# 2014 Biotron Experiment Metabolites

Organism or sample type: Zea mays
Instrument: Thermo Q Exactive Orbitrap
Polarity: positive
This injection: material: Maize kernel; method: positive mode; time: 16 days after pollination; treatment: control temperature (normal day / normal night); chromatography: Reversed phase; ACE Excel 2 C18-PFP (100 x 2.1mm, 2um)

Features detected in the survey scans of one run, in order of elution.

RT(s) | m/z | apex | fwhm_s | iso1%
526 | 112.0395 | 5.0e4 | 12 | -
527 | 125.0456 | 5.6e4 | 7 | -
527 | 91.5432 | 5.1e4 | 13 | -
527 | 101.9270 | 4.8e4 | 3 | -
528 | 83.0633 | 1.1e5 | 9 | -
528 | 111.0441 | 6.3e4 | 6 | -
529 | 109.0421 | 1.7e5 | 193 | -
529 | 122.5826 | 6.2e4 | 15 | -
529 | 81.5403 | 5.0e4 | 16 | -
530 | 82.0228 | 5.4e5 | 4 | -
530 | 255.9445 | 9.4e4 | 95 | -
530 | 320.0699 | 7.0e4 | 3 | -
530 | 169.0460 | 6.0e4 | 26 | -
530 | 164.5589 | 5.3e4 | 3 | -
530 | 189.0649 | 2.1e5 | 4 | -
530 | 236.1266 | 1.5e5 | 5 | -
530 | 241.1048 | 1.2e5 | 5 | -
530 | 212.1412 | 1.0e5 | 5 | -
530 | 139.0518 | 9.6e4 | 4 | -
530 | 169.1337 | 6.3e4 | 8 | -
530 | 111.0811 | 5.4e4 | 40 | -
530 | 295.1515 | 5.3e4 | 13 | -
531 | 291.0975 | 2.3e5 | 5 | 17
531 | 212.1178 | 1.7e5 | 24 | -
531 | 152.9472 | 1.6e5 | 161 | -
531 | 191.1160 | 1.3e5 | 7 | -
531 | 206.0529 | 9.2e4 | 4 | -
531 | 221.6099 | 7.2e4 | 6 | 45
531 | 363.2381 | 7.2e4 | 7 | -
531 | 185.5394 | 6.8e4 | 4 | -
531 | 209.9459 | 6.4e4 | 29 | -
531 | 214.1439 | 5.6e4 | 4 | -
531 | 173.0790 | 5.4e4 | 14 | -
531 | 313.0793 | 5.4e4 | 4 | -
532 | 102.0073 | 3.6e5 | 37 | -
532 | 109.9897 | 7.1e4 | 52 | -
532 | 193.0859 | 6.8e4 | 7 | -
532 | 323.2186 | 6.5e4 | 5 | -
532 | 113.0173 | 2.0e5 | 271 | -
532 | 163.0756 | 7.2e4 | 7 | -
533 | 238.1233 | 7.7e4 | 8 | -
533 | 167.5578 | 7.1e4 | 11 | -
533 | 190.0041 | 5.5e4 | 41 | -
533 | 133.5303 | 5.2e4 | 3 | -
534 | 88.5099 | 1.1e5 | 23 | -
534 | 83.5177 | 2.2e5 | 14 | -
534 | 180.1591 | 1.4e5 | 6 | -
534 | 130.0865 | 1.1e5 | 11 | -
534 | 150.0562 | 6.0e4 | 3 | -
534 | 190.9793 | 5.4e4 | 51 | -
534 | 130.5627 | 5.2e4 | 3 | -
535 | 142.0705 | 5.9e5 | 5 | -
535 | 107.0707 | 4.1e5 | 6 | -
535 | 208.1909 | 2.2e5 | 5 | -
535 | 89.0606 | 1.3e5 | 5 | -
535 | 121.5571 | 8.0e4 | 4 | -
535 | 142.5723 | 7.8e4 | 4 | -
535 | 174.0341 | 7.7e4 | 70 | -
535 | 95.5464 | 6.5e4 | 7 | -
535 | 247.0853 | 5.6e4 | 5 | -
536 | 142.1227 | 1.2e5 | 6 | -
537 | 319.5679 | 2.9e5 | 6 | 31
537 | 140.0549 | 2.0e5 | 16 | -
537 | 559.1552 | 2.0e5 | 13 | 38
537 | 252.1577 | 8.8e4 | 6 | -
537 | 581.1408 | 8.4e4 | 6 | -
537 | 82.0229 | 5.7e5 | 10 | -
537 | 171.5416 | 4.7e5 | 5 | -
537 | 192.0552 | 3.2e5 | 4 | 16
538 | 179.5278 | 1.4e5 | 5 | -
538 | 217.9983 | 1.2e5 | 178 | -
538 | 188.1646 | 9.3e4 | 4 | -
538 | 260.0323 | 5.4e4 | 4 | -
539 | 84.0585 | 8.3e4 | 51 | -
539 | 210.1464 | 7.3e4 | 5 | -
539 | 162.0552 | 7.2e4 | 9 | -
539 | 163.5529 | 5.1e4 | 4 | -
539 | 160.5677 | 1.2e5 | 13 | -
539 | 208.1311 | 8.2e4 | 5 | -
539 | 202.1444 | 8.0e4 | 5 | -
539 | 245.1390 | 7.6e4 | 5 | -
539 | 171.5651 | 5.6e4 | 4 | -
540 | 73.5325 | 2.1e5 | 16 | -
540 | 83.5177 | 1.9e5 | 3 | -
540 | 131.0112 | 6.8e4 | 21 | -
540 | 133.5000 | 6.7e4 | 19 | -
540 | 109.9964 | 5.6e4 | 8 | -
541 | 90.5074 | 2.3e5 | 28 | -
541 | 151.0057 | 5.8e4 | 4 | -
542 | 271.1150 | 6.7e4 | 6 | -
542 | 111.0434 | 7.8e4 | 4 | -
542 | 257.1367 | 4.8e4 | 6 | -
543 | 217.1067 | 3.5e5 | 6 | -
543 | 83.5175 | 2.1e5 | 5 | -
543 | 169.0572 | 1.8e5 | 6 | -
543 | 253.1773 | 1.6e5 | 6 | -
543 | 262.1650 | 7.7e4 | 5 | -
543 | 213.1852 | 7.3e4 | 3 | -
543 | 154.4857 | 6.9e4 | 28 | -
543 | 185.0812 | 6.4e4 | 5 | -
